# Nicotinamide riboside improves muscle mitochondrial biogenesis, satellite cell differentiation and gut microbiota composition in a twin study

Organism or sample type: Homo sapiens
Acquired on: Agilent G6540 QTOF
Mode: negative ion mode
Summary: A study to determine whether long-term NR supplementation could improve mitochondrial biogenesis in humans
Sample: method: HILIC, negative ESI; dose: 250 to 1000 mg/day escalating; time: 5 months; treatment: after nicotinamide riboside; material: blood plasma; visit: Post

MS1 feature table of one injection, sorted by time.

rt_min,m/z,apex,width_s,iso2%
0.46,881.004,8.7e2,7,-
0.46,937.008,8.6e2,11,-
0.46,929.009,8.2e2,39,-
0.46,939.008,8.2e2,13,-
0.46,951.012,8.2e2,28,-
0.47,320.998,1.3e3,22,-
0.47,751.006,1.3e3,36,-
0.47,360.997,1.2e3,10,-
0.47,266.991,1.2e3,7,-
0.47,705.007,1.2e3,6,-
0.47,737.006,1.2e3,23,-
0.47,889.016,1.1e3,8,-
0.47,212.994,1.1e3,4,-
0.47,247.000,1.1e3,14,-
0.47,891.005,1.1e3,16,-
0.47,643.007,1.1e3,4,-
0.47,909.014,1.0e3,17,-
0.47,897.015,9.9e2,9,-
0.47,835.000,9.6e2,19,-
0.47,272.995,9.1e2,12,-
0.47,953.007,8.1e2,9,-
0.48,709.001,1.2e3,29,-
0.48,905.006,1.2e3,15,-
0.48,328.992,1.2e3,7,-
0.48,779.002,1.1e3,32,-
0.48,176.998,1.1e3,2,-
0.48,845.002,1.0e3,12,-
0.48,238.997,1.0e3,12,-
0.48,799.008,1.0e3,12,-
0.48,887.007,9.3e2,9,-
0.48,859.010,8.8e2,10,-
0.48,965.016,8.8e2,12,-
0.48,889.003,8.7e2,21,-
0.48,1033.019,8.7e2,12,-
0.48,997.011,8.6e2,18,-
0.48,875.011,8.6e2,46,-
0.49,625.001,1.3e3,28,-
0.49,645.001,1.3e3,29,-
0.49,727.001,1.2e3,39,-
0.49,819.006,1.2e3,26,-
0.49,825.009,1.1e3,25,-
0.49,228.992,1.1e3,29,-
0.49,773.002,1.1e3,36,-
0.49,879.009,1.1e3,25,-
0.49,851.009,9.9e2,34,-
0.49,328.996,9.1e2,9,-
0.49,923.008,8.7e2,34,-
0.49,911.013,8.3e2,23,-
0.50,552.999,1.3e3,21,-
0.50,338.998,1.2e3,6,-
0.50,412.997,1.2e3,13,-
0.50,560.995,1.2e3,4,-
0.50,789.006,1.1e3,23,-
0.50,971.009,8.2e2,7,-
0.51,643.003,9.7e2,47,-
0.51,282.999,9.0e2,8,-
0.51,921.005,8.8e2,18,-
0.51,959.009,8.7e2,10,-
0.52,460.995,1.2e3,9,-
0.52,801.007,1.0e3,13,-
0.52,688.999,9.6e2,35,-
0.52,806.997,8.8e2,7,-
0.53,398.994,1.2e3,7,-
0.53,873.005,9.5e2,15,-
0.53,305.002,9.1e2,5,-
0.53,903.008,8.7e2,15,-
0.54,388.992,1.2e3,3,-
0.54,713.004,1.2e3,21,-
0.54,931.008,9.0e2,14,-
0.55,324.991,1.1e3,5,-
0.55,769.007,1.1e3,25,-
0.55,705.000,1.1e3,10,-
0.55,784.998,9.8e2,15,-
0.55,919.010,9.4e2,13,-
0.55,925.005,8.5e2,21,-
0.55,976.994,8.0e2,7,-
0.56,699.008,1.2e3,6,-
0.56,865.013,9.7e2,3,-
0.56,256.986,9.5e2,7,-
0.56,700.997,9.4e2,5,-
0.56,881.005,8.7e2,51,-
0.57,540.998,1.2e3,9,-
0.58,651.002,1.1e3,9,-
0.58,463.001,1.0e3,3,-
0.58,364.991,9.0e2,6,-
0.58,839.007,8.6e2,42,-
0.59,576.995,1.2e3,6,-
0.59,450.990,1.2e3,5,-
0.61,464.997,1.2e3,6,-
0.61,908.999,9.1e2,28,-
0.62,570.996,1.3e3,15,-
0.62,296.993,1.1e3,4,-
0.63,661.004,1.1e3,13,-
0.63,727.010,1.0e3,8,-
0.63,699.000,9.5e2,11,-
0.63,791.017,9.0e2,7,-
0.63,820.997,8.6e2,5,-
0.64,597.001,1.1e3,15,-
0.64,807.008,1.0e3,27,-
0.64,510.992,9.8e2,4,-
0.65,675.003,1.2e3,36,-
0.65,569.005,1.1e3,9,-
0.65,517.000,1.0e3,12,-
0.65,411.000,1.0e3,10,-
0.65,834.999,9.1e2,10,-
0.66,733.004,1.2e3,8,-
0.66,405.005,1.2e3,4,-
0.66,616.993,1.2e3,11,-
0.66,669.004,1.2e3,32,-
0.66,352.999,1.1e3,9,-
0.66,461.002,1.0e3,9,-
0.66,767.005,1.0e3,22,-
0.66,853.005,9.7e2,14,-
0.66,849.003,8.6e2,6,-
0.66,935.004,8.2e2,16,-
0.67,474.993,1.2e3,27,-
0.67,641.000,1.1e3,20,-
0.67,558.991,1.1e3,10,-
0.67,747.003,1.0e3,35,-
0.67,332.994,9.9e2,4,-
0.67,556.993,9.8e2,6,-
0.67,861.015,8.6e2,18,-
0.67,798.997,8.1e2,10,-
0.68,398.997,1.2e3,7,-
0.68,280.985,1.2e3,8,-
0.68,304.996,1.0e3,6,-
0.68,777.016,1.0e3,6,-
0.68,131.071,1.0e3,3,-
0.68,957.010,8.5e2,6,-
0.69,494.998,1.3e3,13,-
0.69,529.001,1.2e3,29,-
0.69,224.998,1.1e3,14,-
0.69,701.008,9.4e2,23,-
0.69,787.006,9.2e2,22,-
0.69,1584.124,9.1e2,2,-
0.69,819.012,8.2e2,6,-
0.70,366.997,1.3e3,7,-
0.70,406.998,1.2e3,7,-
0.70,508.995,1.1e3,12,-
0.70,364.996,1.1e3,12,-
0.70,575.000,1.1e3,9,-
0.70,705.007,1.0e3,8,-
0.70,715.006,9.8e2,15,-
0.70,260.996,9.7e2,18,-
0.70,593.001,9.7e2,15,-
0.71,513.004,1.1e3,4,-
0.71,681.003,1.0e3,7,-
0.71,254.988,1.0e3,15,-
0.71,289.001,9.5e2,9,-
0.72,256.988,1.2e3,17,-
0.72,809.008,1.2e3,20,-
0.72,360.994,1.1e3,7,-
0.72,658.999,1.1e3,10,-
0.72,180.879,1.1e3,7,-
0.72,290.999,1.0e3,4,-
0.72,707.002,9.8e2,10,-
0.72,893.009,9.1e2,15,-
0.73,870.547,1.1e3,12,-
0.74,568.999,1.2e3,17,-
0.74,634.996,1.1e3,6,-
0.75,525.002,1.2e3,8,-
0.75,691.003,1.0e3,57,-
0.75,777.004,8.6e2,9,-
0.76,723.004,1.1e3,15,-
0.76,236.980,9.7e2,9,-
0.76,785.005,8.6e2,24,-
0.76,849.009,8.1e2,17,-
0.78,524.996,1.2e3,15,-
0.78,362.996,1.2e3,4,-
0.78,582.996,1.1e3,11,-
0.78,320.996,1.0e3,13,-
0.79,403.002,1.3e3,6,-
0.79,354.997,1.2e3,5,-
0.79,484.996,1.2e3,10,-
0.79,750.997,1.1e3,7,-
0.79,699.016,8.7e2,6,-
0.79,797.008,8.1e2,5,-
0.80,510.994,1.1e3,13,-
0.80,399.002,1.1e3,4,-
0.80,777.009,8.6e2,10,-
0.81,394.986,1.0e3,4,-
0.81,782.998,8.8e2,4,-
0.82,296.995,1.1e3,10,-
0.82,533.005,1.1e3,7,-
0.82,685.006,1.0e3,20,-
0.82,378.995,1.0e3,9,-
0.82,608.995,9.5e2,12,-
0.82,803.009,9.4e2,13,-
0.82,575.005,8.8e2,4,-
0.82,266.990,8.2e2,12,-
0.83,695.001,1.0e3,78,-
0.83,799.006,1.0e3,13,-
0.83,346.992,8.3e2,4,-
0.84,366.994,1.1e3,7,-
0.84,660.999,9.3e2,7,-
0.84,354.989,9.1e2,4,-
0.84,602.994,8.0e2,6,-
0.85,580.993,1.2e3,6,-
0.85,705.004,9.2e2,9,-
0.85,725.000,9.0e2,24,-
